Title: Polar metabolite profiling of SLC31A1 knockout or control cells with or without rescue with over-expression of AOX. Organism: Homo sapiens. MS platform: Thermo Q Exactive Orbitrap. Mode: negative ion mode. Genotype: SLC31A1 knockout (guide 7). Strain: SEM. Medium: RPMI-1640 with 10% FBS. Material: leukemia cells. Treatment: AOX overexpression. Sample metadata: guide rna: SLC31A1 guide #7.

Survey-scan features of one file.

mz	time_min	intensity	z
367.070	10.34	1.2e5	-
146.025	10.34	1.1e5	-
329.052	10.34	9.6e4	-
185.082	10.34	7.3e4	-
395.029	10.36	7.8e5	-
376.021	10.36	1.5e5	-
459.079	10.36	1.5e5	-
295.068	10.36	6.3e5	-
407.084	10.36	6.2e5	-
350.038	10.36	2.4e5	-
187.025	10.36	2.0e5	-
355.016	10.36	1.5e5	-
421.063	10.36	1.4e5	-
133.019	10.36	1.2e5	-
233.031	10.36	1.2e5	-
349.041	10.36	1.2e5	-
166.055	10.36	1.0e5	-
382.551	10.36	8.7e4	-
368.056	10.36	8.1e4	-
173.082	10.36	7.7e4	-
319.012	10.39	6.8e5	1
394.032	10.39	2.1e5	-
133.009	10.39	1.7e5	-
153.990	10.39	1.5e5	-
275.022	10.39	1.3e5	-
350.026	10.39	1.2e5	-
118.030	10.39	1.0e5	-
139.004	10.39	8.4e4	-
247.027	10.39	7.7e4	-
153.946	10.39	7.4e4	-
243.063	10.41	3.3e5	-
356.063	10.41	9.2e4	-
127.004	10.41	1.2e6	-
333.060	10.41	5.5e5	1
259.023	10.41	4.4e5	1
257.982	10.41	2.8e5	-
361.023	10.41	2.5e5	-
213.041	10.41	1.6e5	-
166.015	10.41	1.4e5	-
121.041	10.41	1.4e5	-
135.986	10.41	1.2e5	-
333.028	10.41	1.1e5	-
154.995	10.41	9.0e4	-
150.002	10.41	8.2e4	-
194.947	10.41	7.6e4	-
321.028	10.43	1.4e5	-
242.055	10.43	1.0e5	-
465.093	10.43	8.2e4	-
349.023	10.44	1.3e6	-
273.073	10.44	9.8e5	1
88.988	10.44	8.4e5	-
461.058	10.44	7.9e5	1
345.059	10.44	7.3e5	1
303.036	10.44	7.3e5	1
261.949	10.44	7.0e5	-
367.053	10.44	4.3e5	-
108.004	10.44	3.0e5	-
348.026	10.44	3.0e5	-
259.046	10.44	2.5e5	-
389.074	10.44	1.9e5	1
318.016	10.44	1.6e5	-
465.089	10.44	1.3e5	-
365.017	10.44	9.8e4	-
199.025	10.44	9.4e4	-
133.055	10.44	8.4e4	-
296.071	10.44	8.2e4	-
304.992	10.44	7.9e4	-
437.076	10.44	7.5e4	-
507.044	10.46	1.6e5	-
279.073	10.46	1.1e5	-
365.054	10.46	8.3e4	-
275.041	10.46	6.8e5	1
125.025	10.46	2.7e5	-
365.073	10.46	2.3e5	-
379.069	10.46	2.3e5	-
481.065	10.46	1.8e5	-
324.066	10.46	1.4e5	-
116.007	10.46	1.1e5	-
195.030	10.46	9.2e4	-
521.059	10.46	8.9e4	-
221.060	10.46	8.4e4	-
536.059	10.46	8.1e4	-
426.098	10.46	7.6e4	-
461.093	10.46	7.0e4	-
257.031	10.48	1.9e5	-
347.003	10.48	1.2e5	-
136.033	10.49	1.1e6	-
521.115	10.49	2.1e5	-
249.062	10.49	1.7e5	-
395.064	10.49	1.1e5	-
215.033	10.49	8.8e4	-
293.176	10.49	8.5e4	-
229.959	10.49	8.3e4	-
333.047	10.49	7.2e4	-
537.054	10.51	3.4e5	1
168.991	10.51	1.2e6	-
392.016	10.51	1.1e6	-
161.046	10.51	1.0e6	1
222.062	10.51	2.2e5	-
239.078	10.51	1.8e5	-
